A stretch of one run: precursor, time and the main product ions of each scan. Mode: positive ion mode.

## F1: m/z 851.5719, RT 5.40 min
89.057 5
212.919 6
283.262 14
284.265 17
299.927 6
595.329 14
808.004 42
809.002 12
847.542 21
847.626 20
848.535 11
848.622 9
849.557 20
850.037 6
851.571 999

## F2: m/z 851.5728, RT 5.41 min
133.084 6
243.944 7
245.934 10
283.262 24
284.268 28
311.294 12
569.324 9
596.330 6
675.979 7
808.000 36
809.002 9
847.541 20
847.599 8
847.636 10
848.537 16
849.547 13
850.058 6
851.570 999

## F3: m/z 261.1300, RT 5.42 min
90.977 171
127.052 159
233.893 137
259.110 103
261.129 999

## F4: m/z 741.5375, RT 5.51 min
81.033 22
89.061 140
90.064 24
133.085 109
177.106 63
219.088 20
221.138 28
281.243 24
283.213 27
283.263 999
284.266 267
284.301 22
415.347 27
739.500 24

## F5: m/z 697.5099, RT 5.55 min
89.059 69
133.087 120
177.113 41
221.140 23
283.263 999
284.265 246
694.395 26
695.406 28

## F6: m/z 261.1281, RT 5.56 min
237.946 65
259.118 68
261.132 999

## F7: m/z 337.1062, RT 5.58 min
83.080 466
198.949 555
293.162 999
312.876 511
317.174 355
335.178 511

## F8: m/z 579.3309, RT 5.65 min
142.989 72
145.005 221
152.996 510
160.999 93
162.979 190
170.982 108
180.989 610
188.992 302
191.010 129
199.001 107
207.005 250
216.994 130
219.007 113
234.999 999
236.003 74
237.049 298
244.983 205
262.992 938
293.113 178
319.060 478
375.124 137
376.121 74
393.132 263
449.193 579
450.206 142
505.248 142
523.272 283
579.323 97

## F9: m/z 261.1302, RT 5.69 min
191.173 999

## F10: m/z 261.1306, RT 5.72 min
171.046 999
216.169 942
228.136 742
245.175 770
259.105 342

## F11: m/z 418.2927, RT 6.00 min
81.073 60
112.038 30
124.098 55
141.129 54
188.153 49
269.192 45
273.221 35
311.288 22
317.330 69
345.248 55
383.264 35
416.272 224
418.293 999

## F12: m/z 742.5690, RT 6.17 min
133.086 35
311.294 999
312.297 145
463.252 49
725.544 97
726.539 27
742.566 211

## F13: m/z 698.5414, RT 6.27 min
89.059 100
133.086 44
189.088 27
309.131 28
311.295 999
312.296 220
322.210 20
355.311 24
419.225 56
540.457 49
541.454 21
681.518 136
682.513 55
695.440 64
695.571 24
698.543 237

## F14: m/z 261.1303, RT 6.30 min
128.064 160
135.116 156
206.934 121
244.121 108
261.127 999

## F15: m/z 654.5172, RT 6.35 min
95.082 22
133.080 25
177.108 25
311.129 21
311.294 999
312.297 357
637.488 57
638.500 53
652.433 37
654.513 63

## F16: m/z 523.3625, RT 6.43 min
81.071 23
82.944 21
95.048 22
95.086 27
131.086 57
135.080 36
162.910 26
175.074 22
177.160 28
208.092 29
224.137 36
239.231 33
277.176 33
283.257 23
291.196 23
295.224 41
389.283 42
397.271 30
405.293 23
450.280 27
451.403 41
482.245 21
520.322 25
520.376 23
520.451 45
521.338 98
521.376 112
523.359 999

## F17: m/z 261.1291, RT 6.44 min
179.105 111
199.163 89
259.121 146
259.164 101
261.130 999

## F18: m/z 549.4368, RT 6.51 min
107.070 24
133.084 31
139.076 71
167.065 26
185.079 86
311.296 999
312.298 151
491.329 22
547.354 32

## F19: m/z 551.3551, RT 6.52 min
89.059 24
95.085 41
121.064 61
133.085 31
139.072 23
167.071 48
183.064 34
185.081 112
225.077 21
227.199 24
290.270 22
310.933 26
311.295 999
312.296 109
313.299 37
319.184 24
379.208 26
449.242 23
477.252 37
478.244 21
549.340 547
551.355 999

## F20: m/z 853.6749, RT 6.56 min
171.135 14
172.138 9
227.925 8
245.934 11
246.921 7
255.232 19
283.264 29
284.263 10
311.294 26
312.300 18
317.938 9
319.942 8
431.955 7
438.833 7
451.956 8
563.968 13
635.967 6
675.979 16
808.001 125
809.007 21
849.726 10
850.043 17
850.115 7
850.723 9
851.037 6
851.495 8
851.547 20
853.675 999

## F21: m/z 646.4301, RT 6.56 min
98.032 32
138.070 43
143.073 35
156.981 31
161.061 40
161.134 31
177.093 39
190.132 32
207.143 93
223.152 43
234.117 34
234.148 91
267.078 33
268.080 35
280.155 90
309.875 32
422.170 31
474.280 159
474.852 31
475.276 34
503.332 40
526.404 43
558.360 31
586.410 93
587.413 32
643.436 54
643.532 39
646.431 999

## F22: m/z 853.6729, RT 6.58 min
117.096 7
171.137 8
228.913 7
247.929 6
249.220 7
263.171 5
266.925 7
283.262 24
284.264 8
302.937 7
304.306 5
311.291 12
312.297 19
320.024 6
481.362 7
499.435 6
509.263 6
563.980 8
675.983 12
808.001 101
808.956 7
809.008 14
849.632 6
849.724 9
850.050 19
850.715 6
852.103 6
853.674 999

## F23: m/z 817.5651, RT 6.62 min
83.085 6
97.874 6
104.062 7
143.084 6
184.072 7
186.092 6
194.041 6
194.149 5
199.168 20
200.141 5
227.201 34
228.209 10
233.162 5
359.269 6
464.183 5
613.787 8
617.388 12
645.423 11
759.014 6
787.492 6
813.515 9
813.620 11
813.699 6
813.725 6
814.607 13
815.523 7
815.636 7
817.565 999

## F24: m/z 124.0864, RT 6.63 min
96.030 120
124.087 999

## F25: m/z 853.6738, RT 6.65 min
175.992 9
180.974 7
195.125 6
199.127 6
210.923 6
245.935 9
246.921 8
283.262 25
284.262 13
297.928 6
311.291 24
312.298 27
317.936 6
549.333 9
569.396 6
583.978 6
652.593 6
675.985 12
688.609 10
808.007 65
809.004 21
849.737 15
850.030 6
850.489 6
850.734 10
851.050 8
851.523 12
853.675 999

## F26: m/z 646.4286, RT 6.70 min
107.050 31
155.012 28
189.124 54
191.103 31
203.096 35
216.140 59
218.148 48
234.156 34
244.125 24
245.134 31
262.146 25
280.151 100
302.101 24
302.134 28
303.150 26
305.172 29
317.162 24
330.183 34
362.153 36
414.262 72
455.111 34
474.280 68
475.282 26
526.387 48
534.296 32
586.403 51
644.416 101
646.429 999

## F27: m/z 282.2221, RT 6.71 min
87.043 109
89.059 75
134.098 150
148.989 126
179.179 130
237.231 95
248.246 48
282.219 999

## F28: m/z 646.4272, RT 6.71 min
91.056 29
133.103 27
135.079 39
148.115 34
161.133 41
171.110 28
192.145 29
216.133 55
234.144 38
244.127 38
255.232 37
260.123 29
262.144 40
280.145 27
281.139 37
302.135 51
333.186 28
362.158 49
375.188 32
414.260 48
474.234 26
474.279 43
535.296 29
586.405 102
643.417 35
644.411 74
644.459 29
646.426 999

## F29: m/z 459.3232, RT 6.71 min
87.046 42
93.068 41
96.088 42
102.054 32
109.103 45
130.073 37
133.079 43
159.116 41
163.100 48
163.142 52
284.817 23
289.286 29
311.294 938
312.295 113
403.335 33
429.274 34
456.372 20
457.338 70
459.325 999

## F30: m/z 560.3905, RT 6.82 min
82.037 16
95.050 23
107.086 16
121.062 30
153.170 23
163.111 21
165.126 22
189.091 17
190.121 34
197.034 16
198.133 17
233.114 19
236.127 31
254.137 52
277.121 19
305.174 21
306.249 21
333.190 16
342.201 17
388.243 46
477.380 19
500.373 25
501.349 16
501.377 24
515.320 30
521.445 17
558.372 103
560.391 999

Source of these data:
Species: Homo sapiens
Acquired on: maXis
Preparation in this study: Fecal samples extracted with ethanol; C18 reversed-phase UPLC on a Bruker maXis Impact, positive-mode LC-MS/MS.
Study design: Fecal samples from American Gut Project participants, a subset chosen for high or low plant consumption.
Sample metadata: method: C18 RP-UPLC, Bruker maXis Impact, positive mode; extract: ethanol; material: feces
Project: AGP high/low plant consumption subset
